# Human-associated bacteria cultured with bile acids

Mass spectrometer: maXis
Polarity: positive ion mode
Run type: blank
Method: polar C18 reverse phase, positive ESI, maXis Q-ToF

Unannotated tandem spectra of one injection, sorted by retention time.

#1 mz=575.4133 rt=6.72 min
Strong (> 25 %): 575.4145. Weak (≤ 5 %): 120.9385 122.9442 167.1085 200.9529 216.9201 226.1714 262.8644 275.1287 321.2372 344.8012 346.7854 376.9253 384.0283 457.3064 503.3170 513.2670 528.7979 531.1180 538.2611 560.3671 571.5480 573.4041.

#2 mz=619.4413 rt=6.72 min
Strong (> 25 %): 619.4368. Medium (5–25 %): 414.9878 415.9715 475.9986 477.9878 540.0035 558.0155 617.2772. Weak (≤ 5 %): 81.0675 125.9922 140.9586 164.0869 252.2797 256.8021 264.2679 282.2823 311.2913 331.9496 351.9655 352.8097 355.2838 394.9851 396.9623 417.2969 435.2927 455.9896 457.9796 492.3173.

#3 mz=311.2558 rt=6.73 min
Strong (> 25 %): 311.2563. Medium (5–25 %): 97.1035 125.0950 139.1089 184.8873 200.8584 202.8781 216.1559 218.8672 242.2417 254.1335 309.1311.

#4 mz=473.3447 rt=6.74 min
Strong (> 25 %): 200.9547 473.3434. Medium (5–25 %): 80.9478 133.0994 158.9677 176.0366 176.9575 184.0660 185.1339 201.9556 202.9843 214.0837 246.0709 254.1010 270.2075 336.9879 471.3531. Weak (≤ 5 %): 415.2169 471.2565.

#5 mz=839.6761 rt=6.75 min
Strong (> 25 %): 184.0733 226.9495 654.6172 656.5933 657.5992 778.6168 780.5924. Medium (5–25 %): 86.0945 146.9793 200.9526 362.9273 370.8920 430.9122 646.7670 655.6002 655.6290 658.5893 702.6384 709.5297 746.7394 779.6043 781.5841 782.5997 837.6786. Weak (≤ 5 %): 158.9674 364.9065 389.1322 507.0724.

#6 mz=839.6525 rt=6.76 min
Strong (> 25 %): 184.0752 654.6234 656.5965 657.5930 780.5918 781.5968. Medium (5–25 %): 86.0961 87.0994 158.9610 186.0820 197.0769 214.1342 224.1334 226.9460 286.9928 294.9505 362.9260 423.1794 477.1918 653.6019 655.6141 658.6044 698.4962 778.6157 779.6118 782.5901 836.6476 837.6823.

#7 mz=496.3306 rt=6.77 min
Strong (> 25 %): 90.9763 158.9636 226.9510 496.3316. Medium (5–25 %): 91.9693 162.0152 173.0565 184.8864 226.8787 227.9524 241.1161 242.8488 243.1222 265.2061 280.8936 289.1969 324.9488 346.7969 353.2625 371.1958 419.2791 427.2219 427.2961 493.2251 493.2680 493.3212 494.2234 494.3958.

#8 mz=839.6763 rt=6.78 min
Strong (> 25 %): 184.0730 226.9532 362.9216 656.5887 657.5982 778.5991 780.5923 781.5912 839.6655. Medium (5–25 %): 86.0960 146.9800 158.9633 185.0768 294.9394 377.2399 430.9171 437.1870 579.5439 614.6348 640.8589 654.6094 655.6194 658.6102 779.6277 782.5792 836.6717 837.6219 837.6826.

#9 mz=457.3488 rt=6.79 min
Strong (> 25 %): 457.3484. Medium (5–25 %): 81.0667 124.0235 128.9465 182.8978 184.8899 228.2262 252.9317 256.2616 411.2502 437.2152 441.3221 447.4261 447.8180 454.4262 455.3274. Weak (≤ 5 %): 252.8772 253.8784 449.0936.

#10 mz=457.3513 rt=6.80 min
Strong (> 25 %): 457.3509. Medium (5–25 %): 184.8883 212.2025 252.8782 323.1619 446.7994. Weak (≤ 5 %): 83.0565 128.9517 150.0656 184.0794 202.9947 240.2475 263.2388 266.1862 284.2662 311.1840 314.3077 359.1290 389.1997 437.2086 442.3147 455.1940 455.2786 455.3285.

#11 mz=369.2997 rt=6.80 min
Strong (> 25 %): 369.3009. Medium (5–25 %): 83.0594 83.0835 95.0853 170.0276 184.8875 185.8875 210.1185 252.2714 265.2731 367.1816. Weak (≤ 5 %): 128.9574 184.0717 355.0725 362.9523 367.1394.

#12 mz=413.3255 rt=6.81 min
Strong (> 25 %): 413.3257. Medium (5–25 %): 142.0834 184.0704 229.0920 314.1048 314.2006 324.1414 343.2274 345.2272 357.2773 370.1587 371.1613 411.3123. Weak (≤ 5 %): 184.8910.
